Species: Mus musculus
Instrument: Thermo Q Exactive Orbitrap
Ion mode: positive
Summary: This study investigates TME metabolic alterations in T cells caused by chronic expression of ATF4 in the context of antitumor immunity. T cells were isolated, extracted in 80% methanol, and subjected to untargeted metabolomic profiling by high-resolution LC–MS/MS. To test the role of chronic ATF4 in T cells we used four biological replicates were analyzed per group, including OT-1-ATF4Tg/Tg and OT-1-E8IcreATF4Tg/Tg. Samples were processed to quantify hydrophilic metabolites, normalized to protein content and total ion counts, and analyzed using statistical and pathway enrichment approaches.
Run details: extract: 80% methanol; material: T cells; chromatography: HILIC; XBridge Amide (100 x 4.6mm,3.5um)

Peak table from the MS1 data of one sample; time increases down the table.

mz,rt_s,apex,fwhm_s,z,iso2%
85.0840,332,1.9e4,10,-,-
297.2894,334,1.5e5,17,1,-
476.4064,334,9.8e4,12,1,-
358.2268,334,5.3e4,7,-,-
502.2916,334,1.8e4,9,-,-
482.3233,335,3.0e4,9,-,-
200.2370,337,1.9e5,7,-,-
300.3254,337,8.7e4,9,-,-
270.2787,337,5.5e4,7,-,-
438.3675,337,3.1e4,14,-,-
233.0783,337,2.1e4,36,-,-
284.2941,337,1.9e4,9,-,-
168.1227,337,1.8e4,27,-,-
214.2526,337,1.8e4,9,-,-
132.0969,339,3.2e5,39,-,-
161.0918,339,8.1e4,44,-,-
118.0820,339,6.9e4,43,-,-
258.2789,339,3.8e4,12,-,-
80.9478,339,3.5e4,62,-,-
371.2280,339,3.3e4,24,-,-
118.0934,339,2.2e4,12,-,-
124.0757,339,1.8e4,15,-,-
262.7577,339,1.7e4,36,-,-
382.3420,341,3.6e5,10,1,-
209.1573,341,7.0e4,41,-,-
360.2010,341,4.4e4,43,-,-
454.2919,341,4.0e4,9,-,-
184.1330,341,3.5e4,60,-,-
288.1952,341,1.8e4,33,-,-
190.0860,341,1.7e4,27,-,-
191.0078,342,7.6e4,33,-,-
186.2214,342,7.2e4,7,-,-
165.1134,342,4.5e4,56,-,-
163.0267,342,4.2e4,48,-,-
99.0552,342,4.0e4,156,-,-
230.2475,342,3.4e4,9,-,-
166.0934,342,3.4e4,27,-,-
125.0838,342,2.1e4,48,-,-
441.3315,344,4.1e5,7,1,-
206.9817,344,6.8e4,31,-,-
424.3524,344,4.8e4,14,-,-
74.0964,346,4.5e5,19,-,-
172.2058,346,4.9e4,7,-,-
368.3262,347,1.4e5,9,1,-
314.3047,347,7.2e4,7,-,-
132.1425,347,3.2e4,45,-,-
246.7837,347,2.7e4,45,-,-
170.1286,347,1.7e4,27,-,-
161.1072,349,2.3e4,60,-,-
132.1155,349,2.2e4,21,-,-
126.0912,349,1.9e4,14,-,-
188.2006,351,3.4e5,7,-,-
182.1901,351,9.5e4,10,-,-
260.2580,351,6.8e4,7,-,-
132.0831,351,5.8e4,12,-,-
172.8512,351,3.4e4,50,-,-
244.7865,351,2.6e4,45,-,-
186.0872,351,1.7e4,21,-,-
492.4010,351,1.7e4,12,-,-
198.2087,353,2.6e5,7,2,-
477.3080,353,1.4e5,14,1,31
448.2925,353,4.2e4,12,-,-
146.1611,353,3.6e4,14,-,-
184.1807,353,2.9e4,106,-,-
157.1699,353,2.5e4,38,-,-
258.1695,353,1.9e4,36,-,-
441.3314,354,3.4e5,9,1,-
414.2145,354,2.4e5,15,1,-
96.9217,354,1.7e5,91,-,-
468.3901,354,4.1e4,10,-,-
98.9187,354,4.0e4,101,-,-
116.1069,354,2.3e4,98,-,-
432.3187,356,3.0e4,12,-,-
228.8126,356,2.7e4,36,-,-
320.7160,356,2.6e4,31,-,-
180.9872,356,2.5e4,29,-,-
195.1491,356,2.1e4,19,-,-
146.0186,358,1.4e5,113,-,-
129.1386,358,1.1e5,34,-,-
118.0820,358,7.8e4,38,-,-
247.1662,358,4.6e4,46,-,-
166.0787,358,4.4e4,106,-,-
395.4098,358,3.7e4,34,-,-
147.1619,358,3.7e4,29,-,-
186.8280,358,2.9e4,94,-,-
78.9556,358,2.8e4,43,-,-
269.2221,358,2.5e4,10,-,-
144.9271,358,2.4e4,22,-,-
230.8097,358,2.4e4,34,-,-
158.1901,358,2.4e4,10,-,-
124.0758,358,1.7e4,7,-,-
112.8956,359,2.3e5,106,-,-
203.2228,359,8.8e4,26,-,-
389.2787,359,7.6e4,7,-,-
341.2942,359,7.3e4,7,-,-
237.9785,359,5.2e4,38,-,-
183.0611,359,4.9e4,45,-,-
126.0740,359,4.2e4,51,-,-
192.1593,359,3.9e4,12,-,-
160.9011,359,3.8e4,15,-,-
